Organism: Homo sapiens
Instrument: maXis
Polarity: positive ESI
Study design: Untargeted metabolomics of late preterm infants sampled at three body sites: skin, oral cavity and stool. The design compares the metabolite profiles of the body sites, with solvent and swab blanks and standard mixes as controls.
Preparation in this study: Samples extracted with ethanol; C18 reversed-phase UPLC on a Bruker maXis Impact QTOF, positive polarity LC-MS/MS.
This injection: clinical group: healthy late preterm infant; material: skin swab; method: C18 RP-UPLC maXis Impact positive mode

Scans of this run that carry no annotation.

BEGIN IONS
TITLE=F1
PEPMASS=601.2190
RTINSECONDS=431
133.0887 24
233.0841 156
234.0884 21
261.1161 17
365.1437 22
381.1048 201
382.1051 46
479.1800 110
480.1796 33
601.2195 999
END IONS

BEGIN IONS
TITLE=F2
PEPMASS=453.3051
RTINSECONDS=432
89.0625 81
133.0898 28
177.1203 35
207.0586 34
251.0824 30
277.1001 37
450.2936 290
450.7962 201
451.2898 45
453.3034 999
END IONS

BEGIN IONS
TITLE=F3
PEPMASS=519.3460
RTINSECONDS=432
89.0625 40
133.0899 24
144.0813 18
177.1177 19
449.1765 29
474.1950 27
516.3378 83
516.8394 99
517.3854 425
519.3458 999
END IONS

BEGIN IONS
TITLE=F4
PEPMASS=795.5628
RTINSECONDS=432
793.5448 33
793.9939 7
795.5633 999
END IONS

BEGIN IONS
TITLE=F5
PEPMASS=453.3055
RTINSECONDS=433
89.0632 77
133.0901 48
177.1138 35
233.0708 36
251.0851 52
277.1032 35
450.2955 390
450.7959 246
451.2947 68
453.3045 999
END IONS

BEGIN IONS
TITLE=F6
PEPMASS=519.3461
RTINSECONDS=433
89.0634 27
133.0895 42
177.1157 24
449.1789 21
451.1826 14
474.1988 14
516.3394 77
516.8362 73
517.3842 314
519.3450 999
END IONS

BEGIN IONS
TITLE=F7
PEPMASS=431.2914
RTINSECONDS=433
89.0623 37
133.0909 105
251.0809 54
277.1058 40
406.2699 40
428.2815 358
428.7818 280
429.2902 239
429.3283 999
431.2906 794
END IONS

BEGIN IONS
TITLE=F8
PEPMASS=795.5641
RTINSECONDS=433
89.0632 5
133.0893 6
793.4880 10
793.5459 21
795.5629 999
END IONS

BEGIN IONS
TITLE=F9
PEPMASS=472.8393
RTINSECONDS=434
89.0638 941
133.0887 713
177.1189 999
251.0819 355
277.1006 410
333.1972 382
449.1777 446
450.2940 292
470.2899 305
471.2880 352
END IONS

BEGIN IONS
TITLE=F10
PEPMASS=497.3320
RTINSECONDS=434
89.0623 27
133.0878 46
144.0824 19
177.1180 39
433.2021 53
451.2131 26
494.3222 120
494.8236 75
495.3302 47
497.3318 999
END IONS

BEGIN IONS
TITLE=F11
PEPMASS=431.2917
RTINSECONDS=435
89.0638 75
133.0882 95
207.0585 64
251.0867 98
406.2744 78
428.2823 613
428.7832 516
429.2847 215
429.3296 999
431.2904 979
END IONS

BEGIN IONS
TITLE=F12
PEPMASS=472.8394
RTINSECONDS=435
89.0627 556
133.0880 999
177.1165 513
207.0615 241
277.1063 358
289.1709 268
375.2102 247
449.1812 370
450.2969 490
471.3241 262
END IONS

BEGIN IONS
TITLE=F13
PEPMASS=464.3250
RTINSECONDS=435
89.0629 474
133.0894 391
177.1163 248
289.1696 154
415.1924 405
433.2019 741
434.2056 311
435.2106 125
451.2146 594
464.3182 999
END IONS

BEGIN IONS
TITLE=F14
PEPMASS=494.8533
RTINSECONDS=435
85.1040 284
87.0488 190
89.0626 603
133.0902 999
177.1137 492
251.0876 222
333.2014 202
419.2330 190
492.3071 199
493.3103 226
END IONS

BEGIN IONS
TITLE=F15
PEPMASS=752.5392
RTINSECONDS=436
749.5228 24
752.5390 999
END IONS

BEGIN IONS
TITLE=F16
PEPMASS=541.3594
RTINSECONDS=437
87.0475 7
89.0623 22
133.0887 43
144.0818 11
177.1174 26
333.2002 13
538.3508 92
538.8513 58
539.3555 34
541.3582 999
END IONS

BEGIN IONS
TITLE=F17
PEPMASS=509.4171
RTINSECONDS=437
85.1043 83
89.0630 256
133.0892 413
177.1154 211
289.1693 83
333.1944 80
377.2225 69
415.1936 65
433.2089 67
507.3411 999
END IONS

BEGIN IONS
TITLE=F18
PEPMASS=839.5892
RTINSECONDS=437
133.0896 11
177.1170 5
835.6374 6
836.6290 6
837.5738 13
839.5901 999
END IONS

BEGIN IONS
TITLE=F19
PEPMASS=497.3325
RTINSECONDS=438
89.0632 45
133.0885 66
144.0801 15
177.1165 21
433.2027 21
472.3113 16
494.3233 139
494.8242 91
495.3271 47
497.3311 999
END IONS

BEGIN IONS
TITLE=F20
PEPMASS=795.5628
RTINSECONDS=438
133.0888 5
795.5624 999
END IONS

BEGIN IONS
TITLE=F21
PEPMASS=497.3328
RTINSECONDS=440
89.0638 31
133.0891 61
144.0808 19
177.1174 25
433.2025 33
494.3227 145
494.8247 128
495.3275 59
495.8251 19
497.3318 999
END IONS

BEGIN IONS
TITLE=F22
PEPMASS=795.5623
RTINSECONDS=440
795.3539 6
795.5629 999
END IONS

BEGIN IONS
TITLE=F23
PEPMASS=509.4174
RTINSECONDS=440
85.1055 175
89.0634 768
133.0890 999
177.1156 452
221.1435 101
289.1710 117
327.2119 153
333.1977 157
433.2044 135
507.3386 635
END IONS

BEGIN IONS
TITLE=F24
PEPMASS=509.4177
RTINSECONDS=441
85.1044 209
89.0630 920
133.0894 999
134.0934 116
177.1175 281
289.1689 106
333.2012 115
375.2135 90
433.2051 95
507.3398 408
END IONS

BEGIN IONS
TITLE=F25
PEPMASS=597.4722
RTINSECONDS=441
85.1045 123
89.0630 516
113.1348 75
133.0891 999
134.0921 101
177.1165 431
183.2173 86
428.2791 122
428.7810 61
595.3929 67
END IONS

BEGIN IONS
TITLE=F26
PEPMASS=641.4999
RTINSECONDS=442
85.1037 69
89.0626 432
117.0935 54
133.0893 999
134.0939 78
177.1168 417
183.2172 80
221.1456 102
639.4065 114
639.8959 59
END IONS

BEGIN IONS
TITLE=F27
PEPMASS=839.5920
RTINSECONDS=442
133.0894 11
839.5905 999
END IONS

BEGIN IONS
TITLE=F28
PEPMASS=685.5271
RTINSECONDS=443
85.1043 79
87.0477 67
89.0630 490
117.0949 108
127.1505 64
133.0891 999
134.0931 67
177.1169 424
183.2170 122
221.1442 68
END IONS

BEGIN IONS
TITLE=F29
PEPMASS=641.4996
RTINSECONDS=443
85.1044 128
89.0630 440
113.1351 77
133.0890 999
177.1175 510
183.2153 143
221.1438 88
325.2058 440
337.1137 274
459.2913 82
END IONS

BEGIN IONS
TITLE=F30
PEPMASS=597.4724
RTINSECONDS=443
85.1042 104
89.0628 467
127.1510 86
133.0896 999
134.0923 70
177.1160 497
183.2148 119
221.1429 105
362.2421 101
415.2649 99
END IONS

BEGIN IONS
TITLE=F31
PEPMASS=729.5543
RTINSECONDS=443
85.1041 86
89.0629 420
113.1364 79
117.0944 94
127.1518 96
133.0897 999
177.1159 430
183.2154 185
221.1452 141
729.5532 76
END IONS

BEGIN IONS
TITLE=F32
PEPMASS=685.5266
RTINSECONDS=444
85.1043 124
89.0629 429
113.1368 66
117.0933 91
127.1503 91
133.0895 999
134.0933 80
177.1162 509
183.2159 139
221.1448 121
END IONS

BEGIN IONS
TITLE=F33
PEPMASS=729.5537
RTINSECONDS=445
85.1051 98
89.0627 572
117.0941 106
127.1529 117
133.0896 999
175.1001 85
177.1164 565
183.2145 213
221.1432 116
726.4838 83
END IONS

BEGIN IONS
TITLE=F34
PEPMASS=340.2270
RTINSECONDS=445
105.0369 118
161.0661 81
163.0798 165
207.0583 258
233.0745 182
251.0856 351
277.1036 187
318.2132 202
321.1296 115
340.2273 999
END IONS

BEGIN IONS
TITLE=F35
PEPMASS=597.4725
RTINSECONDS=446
85.1042 110
89.0626 564
117.0944 73
127.1507 73
133.0895 999
134.0916 87
177.1166 419
183.2152 129
221.1439 105
384.2541 144
END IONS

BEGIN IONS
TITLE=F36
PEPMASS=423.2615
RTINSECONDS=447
134.9875 99
152.9987 403
162.9831 296
180.9941 999
181.9974 42
199.0049 154
237.0583 46
END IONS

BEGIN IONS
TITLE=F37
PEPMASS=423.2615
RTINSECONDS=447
134.9876 117
152.9987 469
162.9832 340
180.9943 999
181.9979 45
199.0052 157
237.0576 41
END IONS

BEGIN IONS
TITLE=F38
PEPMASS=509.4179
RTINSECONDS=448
71.0887 83
85.1046 189
89.0627 830
133.0895 999
134.0933 93
177.1174 332
283.1824 110
296.2001 801
296.7019 223
327.2076 111
END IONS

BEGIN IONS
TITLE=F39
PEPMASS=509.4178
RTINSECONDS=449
71.0886 99
85.1042 172
89.0631 737
133.0895 999
134.0933 94
177.1161 245
274.1880 85
296.2001 455
296.7012 160
327.2104 84
END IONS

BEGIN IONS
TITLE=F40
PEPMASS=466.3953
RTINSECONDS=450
71.0882 140
85.1042 186
89.0630 999
133.0890 915
161.0668 93
162.9816 132
177.1153 316
180.9957 385
252.1742 269
283.1827 200
END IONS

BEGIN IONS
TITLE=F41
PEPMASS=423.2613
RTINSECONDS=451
89.0627 36
134.9873 108
152.9986 483
162.9831 335
180.9939 999
181.9975 39
199.0049 160
237.0585 41
END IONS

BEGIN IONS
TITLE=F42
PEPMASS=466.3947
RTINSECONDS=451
71.0896 211
85.1034 229
89.0624 860
133.0885 999
177.1165 294
180.9953 350
195.1272 109
239.1564 125
252.1737 156
283.1816 234
END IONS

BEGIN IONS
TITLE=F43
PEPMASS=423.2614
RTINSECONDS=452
134.9873 106
152.9985 475
162.9831 333
180.9939 999
181.9973 39
199.0049 156
237.0581 42
END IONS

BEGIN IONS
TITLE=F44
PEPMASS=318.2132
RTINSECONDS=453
149.0618 200
161.0695 180
163.0323 207
183.0848 176
205.0976 154
207.0596 315
233.0755 262
251.0859 369
277.1034 257
318.2137 999
END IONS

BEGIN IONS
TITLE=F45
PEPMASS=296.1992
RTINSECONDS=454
161.0690 436
163.0320 198
183.0819 347
205.0967 311
207.0590 565
233.0755 272
251.0861 590
274.1889 161
277.1014 345
296.1983 999
END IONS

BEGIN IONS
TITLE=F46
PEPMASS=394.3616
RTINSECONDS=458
71.0887 174
85.1051 198
89.0625 442
133.0885 999
151.1023 321
177.1130 143
195.1274 811
230.1538 126
391.7684 98
END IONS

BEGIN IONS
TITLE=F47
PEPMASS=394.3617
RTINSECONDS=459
85.1049 230
89.0629 591
133.0894 999
151.0949 334
177.1153 247
195.1266 834
207.0213 151
END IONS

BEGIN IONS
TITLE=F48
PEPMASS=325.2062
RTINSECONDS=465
179.0079 31
184.2076 100
186.2252 999
187.2285 95
207.0583 34
325.2090 180
END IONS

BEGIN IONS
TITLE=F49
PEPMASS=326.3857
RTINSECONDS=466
184.2107 18
186.2262 187
187.2296 26
326.3852 999
END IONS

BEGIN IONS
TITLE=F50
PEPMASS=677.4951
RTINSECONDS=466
133.0900 8
337.1127 114
338.1154 19
365.1439 213
366.1494 31
631.4060 7
675.4839 12
677.4954 999
END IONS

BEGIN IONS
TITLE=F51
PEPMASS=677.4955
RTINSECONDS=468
337.1118 160
338.1150 29
365.1419 293
366.1464 71
675.4818 14
677.4957 999
END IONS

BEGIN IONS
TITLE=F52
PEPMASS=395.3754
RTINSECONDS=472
95.0883 337
109.1038 238
131.0888 271
133.1030 444
145.1035 920
147.1202 599
157.1049 234
159.1205 999
173.1351 319
395.3748 737
END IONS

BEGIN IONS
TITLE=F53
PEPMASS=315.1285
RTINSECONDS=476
105.0366 340
149.0624 999
150.0674 105
END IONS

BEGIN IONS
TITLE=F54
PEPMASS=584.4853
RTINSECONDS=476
89.0511 247
89.0607 307
133.0889 999
175.1000 240
177.1165 858
197.2327 245
337.1138 321
385.1837 203
558.0280 613
567.4654 208
END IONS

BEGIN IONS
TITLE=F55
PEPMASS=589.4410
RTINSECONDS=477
411.3705 999
412.3735 245
429.3817 36
589.4397 901
END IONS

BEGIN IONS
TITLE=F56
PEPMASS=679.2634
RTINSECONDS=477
337.1113 543
338.1132 108
365.1436 999
366.1481 192
367.1491 46
677.4944 865
END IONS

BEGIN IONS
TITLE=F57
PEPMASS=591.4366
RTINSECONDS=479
393.3534 40
411.3701 999
412.3756 344
413.3779 50
429.3811 61
589.4398 716
591.4406 52
END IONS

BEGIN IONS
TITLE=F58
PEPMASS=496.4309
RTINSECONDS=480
89.0626 529
133.0909 416
383.1352 447
439.2032 362
493.3490 999
494.3474 529
494.5794 398
END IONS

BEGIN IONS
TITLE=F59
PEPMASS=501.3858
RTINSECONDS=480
415.1947 19
433.2031 33
498.3658 12
499.3864 356
501.3859 999
END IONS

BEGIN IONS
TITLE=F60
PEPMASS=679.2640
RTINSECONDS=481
337.1107 545
338.1159 113
365.1432 999
366.1470 229
677.4951 811
END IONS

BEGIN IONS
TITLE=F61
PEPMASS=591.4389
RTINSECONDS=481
411.3708 373
412.3734 126
589.4397 999
591.4450 60
END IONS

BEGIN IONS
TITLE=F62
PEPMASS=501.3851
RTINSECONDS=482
415.1928 18
433.2043 17
498.2737 18
498.3706 21
499.3056 24
499.3837 405
501.3857 999
END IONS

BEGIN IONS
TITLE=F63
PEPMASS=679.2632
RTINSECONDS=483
337.1113 514
338.1126 108
365.1423 999
366.1481 200
677.4904 366
END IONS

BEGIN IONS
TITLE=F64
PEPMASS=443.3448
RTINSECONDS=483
161.1314 36
389.1800 36
427.3480 33
441.3362 69
443.3434 999
END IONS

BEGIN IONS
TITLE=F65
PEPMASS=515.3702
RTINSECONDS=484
397.2828 122
398.2888 61
455.3267 39
513.2859 44
513.3676 258
515.3678 999
END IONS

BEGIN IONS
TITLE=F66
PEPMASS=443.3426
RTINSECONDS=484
135.1192 44
259.0421 36
389.1759 42
441.3306 104
443.3418 999
END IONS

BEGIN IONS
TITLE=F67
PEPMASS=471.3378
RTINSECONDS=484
113.0258 45
185.0097 53
469.3420 163
471.3413 999
END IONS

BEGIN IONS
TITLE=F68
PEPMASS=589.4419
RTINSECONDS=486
89.0610 26
411.3699 786
412.3725 185
429.3797 33
558.0292 42
586.2630 26
586.3627 52
587.3812 40
587.4303 50
589.4377 999
END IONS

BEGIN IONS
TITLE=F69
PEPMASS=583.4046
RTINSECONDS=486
133.0854 25
337.1161 37
558.0222 114
580.3573 48
580.3949 40
581.3054 36
581.3721 32
581.4133 26
583.4030 999
END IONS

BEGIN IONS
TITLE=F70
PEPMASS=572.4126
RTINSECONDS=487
117.0950 311
175.1377 144
233.1786 167
261.1167 642
313.2055 190
337.1083 999
365.1470 158
569.3888 200
570.3853 148
570.4191 131
END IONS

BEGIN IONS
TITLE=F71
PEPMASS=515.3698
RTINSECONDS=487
397.2819 116
455.3330 27
512.3687 45
513.3720 153
513.4303 28
515.3695 999
END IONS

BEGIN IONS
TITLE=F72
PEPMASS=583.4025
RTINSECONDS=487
133.0870 30
337.1097 66
558.0299 78
562.3549 25
580.3882 63
581.2985 29
581.3333 25
581.3861 28
583.4047 999
END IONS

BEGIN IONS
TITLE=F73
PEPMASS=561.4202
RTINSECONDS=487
87.0446 56
117.0940 55
559.3918 999
END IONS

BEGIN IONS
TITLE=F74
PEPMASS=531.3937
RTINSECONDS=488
397.2719 57
529.3220 51
529.3712 492
531.3973 999
END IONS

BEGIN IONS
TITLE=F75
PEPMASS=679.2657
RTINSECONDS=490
337.1096 523
338.1140 96
365.1416 999
366.1450 236
367.1504 31
677.4901 68
END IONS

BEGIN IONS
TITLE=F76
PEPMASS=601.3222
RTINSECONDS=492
179.0713 136
259.0389 142
315.1028 385
316.1068 53
471.1848 93
499.2521 116
501.2664 43
527.2478 156
545.2589 161
601.3222 999
END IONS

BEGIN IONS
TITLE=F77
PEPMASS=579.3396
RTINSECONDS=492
162.9821 78
180.9931 443
199.0039 106
235.0045 372
237.0564 84
244.9891 184
262.9997 999
264.0035 94
319.0635 168
449.2037 92
END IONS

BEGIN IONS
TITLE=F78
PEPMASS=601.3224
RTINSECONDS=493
179.0715 113
259.0391 144
315.1027 380
316.1051 48
471.1852 94
499.2523 105
501.2672 52
527.2465 149
545.2589 165
601.3223 999
END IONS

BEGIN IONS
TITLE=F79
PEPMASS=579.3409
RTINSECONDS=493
180.9930 439
199.0040 85
219.0089 82
235.0046 303
237.0559 78
244.9887 186
262.9998 999
264.0031 100
319.0637 144
449.2025 85
END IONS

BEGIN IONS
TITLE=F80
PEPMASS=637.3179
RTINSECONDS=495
147.1189 68
337.0295 231
393.0939 352
394.0997 69
525.1896 306
526.1946 76
581.2531 999
582.2553 328
583.2629 61
637.3180 449
END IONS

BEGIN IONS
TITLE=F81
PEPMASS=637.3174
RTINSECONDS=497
147.1194 76
337.0299 285
393.0940 420
394.0960 62
525.1900 338
526.1943 106
581.2532 999
582.2569 325
583.2580 63
637.3163 376
END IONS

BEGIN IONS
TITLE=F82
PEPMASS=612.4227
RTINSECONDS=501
265.1236 29
417.2470 29
553.2714 24
608.8819 68
609.3380 46
609.3835 61
609.8295 27
610.3593 33
610.4114 38
612.4241 999
END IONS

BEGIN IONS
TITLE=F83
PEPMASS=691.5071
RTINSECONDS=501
337.1101 39
688.4274 72
688.5078 30
689.3755 59
689.4608 57
691.5081 999
END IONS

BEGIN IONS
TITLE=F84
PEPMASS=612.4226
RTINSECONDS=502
179.0703 21
265.1295 24
269.1415 22
331.2134 21
608.8843 93
609.3976 98
609.8839 47
609.9380 39
610.3574 24
612.4221 999
END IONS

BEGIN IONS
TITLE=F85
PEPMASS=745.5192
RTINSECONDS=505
433.3365 20
742.4648 32
743.4285 20
743.4912 28
745.5193 999
END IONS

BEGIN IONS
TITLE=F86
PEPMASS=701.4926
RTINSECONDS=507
133.0910 20
309.2803 15
338.1206 13
365.1402 23
697.8986 13
697.9419 13
699.4946 22
701.4940 999
END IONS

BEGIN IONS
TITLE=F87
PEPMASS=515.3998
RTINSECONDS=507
513.3607 113
515.3992 999
END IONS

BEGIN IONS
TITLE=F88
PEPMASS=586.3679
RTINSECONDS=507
125.0044 56
323.0959 93
367.1184 97
411.3692 58
445.3251 90
489.3471 80
533.3744 73
558.0256 98
583.4000 112
586.3676 999
END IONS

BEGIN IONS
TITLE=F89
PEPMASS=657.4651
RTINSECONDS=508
309.2838 12
337.1121 13
338.1135 24
339.1161 12
654.4348 17
657.4653 999
END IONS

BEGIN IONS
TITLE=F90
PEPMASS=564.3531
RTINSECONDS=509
207.1383 231
323.0885 74
367.1185 93
368.3556 157
401.2908 87
445.3189 102
489.3454 83
533.3700 67
561.4253 73
564.3545 999
END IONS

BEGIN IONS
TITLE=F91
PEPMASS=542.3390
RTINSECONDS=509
133.0883 79
323.0883 84
337.1103 124
367.1161 79
401.3027 96
402.2979 62
445.3216 94
539.3752 108
540.3749 83
542.3380 999
END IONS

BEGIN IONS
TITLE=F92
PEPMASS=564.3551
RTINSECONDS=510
207.1005 98
207.1408 169
251.1312 95
309.2821 177
367.1178 99
368.3590 162
401.2986 79
489.3519 88
561.3911 86
564.3529 999
END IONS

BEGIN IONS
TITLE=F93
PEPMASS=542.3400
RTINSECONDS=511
125.0000 63
323.0861 68
337.1055 85
367.1191 106
401.2962 153
445.3256 82
489.3486 107
539.3856 125
540.3602 72
542.3389 999
END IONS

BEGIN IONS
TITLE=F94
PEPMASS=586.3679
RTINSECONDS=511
367.1251 82
411.1527 111
445.3272 104
489.3488 81
515.3615 80
558.0257 188
583.3959 248
583.9036 94
584.4164 106
586.3672 999
END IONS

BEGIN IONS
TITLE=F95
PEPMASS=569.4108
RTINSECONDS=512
123.1189 63
311.2990 32
368.3568 152
369.3612 62
567.4106 35
569.4106 999
END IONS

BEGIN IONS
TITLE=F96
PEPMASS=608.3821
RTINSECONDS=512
309.2837 190
310.2888 89
367.1181 90
489.3448 183
533.3752 88
577.4048 111
605.4118 143
606.3433 72
606.4146 75
608.3825 999
END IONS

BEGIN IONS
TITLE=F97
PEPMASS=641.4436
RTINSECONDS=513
125.0031 25
325.2046 66
337.1092 105
621.4412 14
637.9039 17
638.3715 25
638.8819 20
639.3973 44
639.8972 16
641.4454 999
END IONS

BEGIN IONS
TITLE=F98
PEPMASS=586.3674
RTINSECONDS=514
125.0000 75
445.3289 77
489.3534 100
533.3710 81
558.0250 149
583.3922 120
583.4231 141
583.9062 72
584.4041 90
586.3672 999
END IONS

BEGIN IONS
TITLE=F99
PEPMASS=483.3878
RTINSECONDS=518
331.0164 50
481.3589 413
483.3886 999
END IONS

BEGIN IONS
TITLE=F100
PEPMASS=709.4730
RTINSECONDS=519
323.0929 85
365.1432 432
366.1447 129
367.1176 49
401.2915 101
445.3212 94
446.3239 44
707.4119 93
707.5011 120
709.4749 999
END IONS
